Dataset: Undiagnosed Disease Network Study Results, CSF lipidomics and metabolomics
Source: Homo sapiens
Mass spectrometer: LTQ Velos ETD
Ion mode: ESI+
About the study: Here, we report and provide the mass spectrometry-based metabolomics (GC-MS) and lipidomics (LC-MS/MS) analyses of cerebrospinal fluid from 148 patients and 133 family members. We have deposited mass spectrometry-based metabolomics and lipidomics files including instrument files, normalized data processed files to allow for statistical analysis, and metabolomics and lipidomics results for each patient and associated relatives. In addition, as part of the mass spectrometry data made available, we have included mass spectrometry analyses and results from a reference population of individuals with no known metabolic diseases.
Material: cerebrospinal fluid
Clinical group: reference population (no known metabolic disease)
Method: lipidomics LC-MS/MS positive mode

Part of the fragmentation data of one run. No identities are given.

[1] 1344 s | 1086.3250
# peak_mz	relative abundance
1071.1804	100
1055.1116	65
281.2112	12
1070.5515	9
1039.4862	8
1053.2977	8
503.0508	7
1072.0503	6
1029.1516	6
1054.3644	6
803.0150	6
833.2185	6
1058.9789	6
431.2668	5
356.4327	5
1051.2178	4
800.1841	4
504.2500	4

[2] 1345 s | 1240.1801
# peak_mz	relative abundance
1191.0992	100
1206.9529	85
1223.1281	73
1205.1824	39
1102.9965	31
1117.0548	26
1222.2059	16
1190.1299	8
1116.1593	8
1133.1206	6
1102.0463	6
1204.2991	5
1029.0140	4
1115.2595	4
1015.0702	4
969.1205	3
1223.8101	3
1119.0790	3

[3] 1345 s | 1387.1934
# peak_mz	relative abundance
1337.0420	100
1249.1716	62
1353.1307	43
1265.1787	26
1281.0701	17
1263.1661	15
1191.2361	15
1248.2128	9
1175.1614	8
1280.3043	7
1161.0936	7
1355.1670	5
1323.1113	4
1247.0833	4
1235.0916	4
1281.7871	4
1264.2596	3
1160.1707	3

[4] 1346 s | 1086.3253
# peak_mz	relative abundance
1070.0541	100
1054.2131	97
1038.5046	12
354.9901	9
1070.6710	9
684.1133	9
632.7653	6
805.1105	6
356.1633	6
430.1282	5
1027.1941	4
429.2625	4
503.0052	4
945.3016	4
1072.3073	3
984.8972	3
966.2607	3
741.2734	3

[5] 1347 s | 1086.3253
# peak_mz	relative abundance
1069.0532	100
1052.9626	63
429.2328	7
964.8367	5
668.8923	4
462.1739	4
998.0375	3
1072.1993	3
891.0168	3
1050.0364	3
1036.4346	2
724.9310	2
1037.4607	2

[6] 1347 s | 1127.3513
# peak_mz	relative abundance
1040.0162	100
832.5714	36
654.5095	34
780.0444	33
1070.6873	31
909.9214	26
914.1895	20
310.2601	19
698.2198	18
966.2322	17
1046.8383	17
830.5895	17
844.8323	17
767.4282	16
904.1880	16
816.3442	16
1080.5602	15
877.8928	14

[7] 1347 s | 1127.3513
# peak_mz	relative abundance
1039.1569	100
965.1257	71
1109.9745	51
951.1851	47
1038.3992	43
982.4194	34
977.7858	32
831.1550	31
1067.5748	31
907.9572	31
840.7110	24
569.1171	22
509.1829	19
1064.8837	18
819.7065	18
1041.1981	17
1108.9514	16
1032.9794	16

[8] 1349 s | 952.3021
# peak_mz	relative abundance
903.2806	100
237.0640	13
902.3295	10
681.1829	4
607.1932	3

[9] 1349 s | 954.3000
# peak_mz	relative abundance
237.0799	100
238.0806	25
239.0764	19
311.0987	5
223.0643	4
163.0608	4
207.0690	3

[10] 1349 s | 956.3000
# peak_mz	relative abundance
237.0799	100
239.0763	49
238.0804	43
240.0776	8
163.0608	5
311.1001	5
223.0639	4
313.0953	4
312.0998	3
207.0688	3
225.0601	2
241.0734	2

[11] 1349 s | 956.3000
# peak_mz	relative abundance
907.2943	100
906.5156	21
237.0846	6
239.1469	5
905.4659	4
238.0756	3
685.2145	2

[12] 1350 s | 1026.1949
# peak_mz	relative abundance
728.9247	100
149.0453	65
221.0850	51
594.9390	51
534.9720	32
654.9056	32
460.9528	31
400.9856	29
742.9782	27
147.0661	24
281.0520	18
668.9580	17
225.0436	16
608.9911	16
341.0189	14
239.0957	13
299.0626	11
475.0049	11

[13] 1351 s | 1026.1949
# peak_mz	relative abundance
993.2156	100
1009.0942	24
905.1165	20
992.5824	15

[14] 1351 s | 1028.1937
# peak_mz	relative abundance
730.9231	100
149.0451	89
221.0848	60
729.9261	44
147.0658	37
596.9384	37
656.9048	28
744.9745	27
728.9246	27
400.9855	26
534.9715	23
536.9692	22
595.9402	22
460.9505	21
281.0516	21
594.9386	20
535.9731	17
225.0434	16

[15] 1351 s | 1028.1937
# peak_mz	relative abundance
995.1409	100
1011.1401	23
994.2168	21
907.1154	16
1010.2408	5
906.2411	4

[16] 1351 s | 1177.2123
# peak_mz	relative abundance
1143.0333	100
1129.0464	69
1161.2902	35
1041.0110	33
1160.6714	30
1145.1874	19
1055.2114	13
1144.3643	6
967.1234	6
1040.1040	5
953.0298	5
1127.8055	4
1141.8678	3
952.0031	2
1071.1129	2
1039.1632	2

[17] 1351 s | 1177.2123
# peak_mz	relative abundance
1142.1940	100
1128.1246	78
1160.1914	64
1040.0256	46
1054.0453	24
1141.4020	20
1144.2859	17
1158.9894	10
966.0746	7
1143.0089	6
952.2169	4
1143.6796	4
818.1158	4
1069.3540	3
965.1498	2
951.4335	2

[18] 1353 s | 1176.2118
# peak_mz	relative abundance
1141.0012	100
1127.0853	54
1159.0990	47
1039.0094	30
1053.0597	16
1143.0494	15
1158.4020	12
964.9942	7
951.0146	4
1069.0721	3
1141.8892	3
1139.5745	3

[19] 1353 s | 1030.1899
# peak_mz	relative abundance
149.0453	100
732.9218	99
731.9234	72
730.9229	67
221.0847	49
536.9680	32
462.9515	31
596.9392	31
147.0661	31
597.9382	26
598.9324	25
658.8998	24
223.0820	23
656.9026	22
746.9788	22
151.0421	22
150.0442	21
281.0518	21

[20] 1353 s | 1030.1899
# peak_mz	relative abundance
997.1559	100
996.3193	23
1013.1729	23
909.0869	14
1012.2477	8
908.2087	5
995.2542	2
907.2699	2

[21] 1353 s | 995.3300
# peak_mz	relative abundance
907.1500	100
833.2272	18
906.2328	18
819.0527	5
908.1075	4
905.1777	4
741.5541	4
742.7114	3
832.1680	3
831.1740	3
773.1857	3

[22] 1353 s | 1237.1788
# peak_mz	relative abundance
1189.1846	100
1221.1176	80
1205.2383	58
1115.3025	47
1101.1052	33
1204.2802	17
1131.0522	16
1188.0571	15
1203.1580	13
1012.8754	13
956.5980	7
1220.2006	7
1027.0582	6
999.8541	6
1229.2527	6
565.2541	6
1099.2484	5
1100.3596	5

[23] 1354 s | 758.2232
# peak_mz	relative abundance
281.0522	100
341.0190	72
299.0627	58
149.0454	55
415.0382	54
221.0851	47
359.0298	44
355.0711	43
225.0437	24
147.0662	18
429.0902	16
344.9776	14
239.0959	12
326.9670	11
285.0106	11
207.0331	9
475.0053	7
266.9999	6

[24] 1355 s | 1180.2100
# peak_mz	relative abundance
1131.1412	100
1145.1801	100
1163.2527	66
1043.2408	63
1147.2539	30
1162.5328	21
969.1566	16
1057.2798	14
1042.2181	14
1143.9690	7
1041.1587	6
955.1492	5
1073.4011	5
770.7967	4
1056.3225	4
821.0872	3
1072.5770	3
1164.2207	3

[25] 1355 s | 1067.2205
# peak_mz	relative abundance
785.5104	100
1049.3136	55
759.4426	49
784.4283	44
1031.0360	43
979.1727	41
982.5032	35
1031.7684	28
899.4923	28
786.5126	25
848.7655	23
631.4714	20
955.1735	20
492.5029	19
985.5467	19
1034.6216	18
1029.4639	17
1008.5441	17

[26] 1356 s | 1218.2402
# peak_mz	relative abundance
593.2932	100
1201.2898	48
1129.1166	37
1131.2518	36
1158.6368	31
1188.7228	28
997.9195	27
1161.7196	27
1136.2772	23
283.0267	22
1177.9662	21
1115.2725	21
363.0732	20
871.8283	19
1139.7874	19
1137.3915	19
1027.0497	17
1112.7732	16

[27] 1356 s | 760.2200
# peak_mz	relative abundance
281.0520	100
149.0452	72
341.0187	59
299.0623	56
221.0849	54
282.0524	40
283.0491	35
359.0295	34
355.0708	33
342.0192	33
343.0167	32
225.0434	32
417.0357	32
415.0380	31
416.0388	30
147.0660	28
301.0595	25
300.0631	25

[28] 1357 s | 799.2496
# peak_mz	relative abundance
184.0736	100
262.9997	5
260.0368	5
135.8474	5
342.8008	5
369.0354	4
609.7515	4
260.8805	4

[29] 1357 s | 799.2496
# peak_mz	relative abundance
184.0124	100
739.6179	53
547.3441	15
780.8720	15
781.8095	12
740.8220	11
295.0016	7
766.6266	7
741.5996	6
563.3950	5
303.3609	4
784.8644	4
435.2906	4
539.2944	4
738.3091	3
418.4349	3
532.4742	3
616.9280	3

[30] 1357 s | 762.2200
# peak_mz	relative abundance
149.0451	100
281.0519	84
283.0490	83
343.0163	76
282.0523	65
221.0848	52
299.0622	51
301.0596	50
361.0270	45
417.0354	45
342.0192	44
341.0182	42
357.0685	40
300.0627	39
225.0435	37
344.0168	34
147.0659	33
223.0811	31
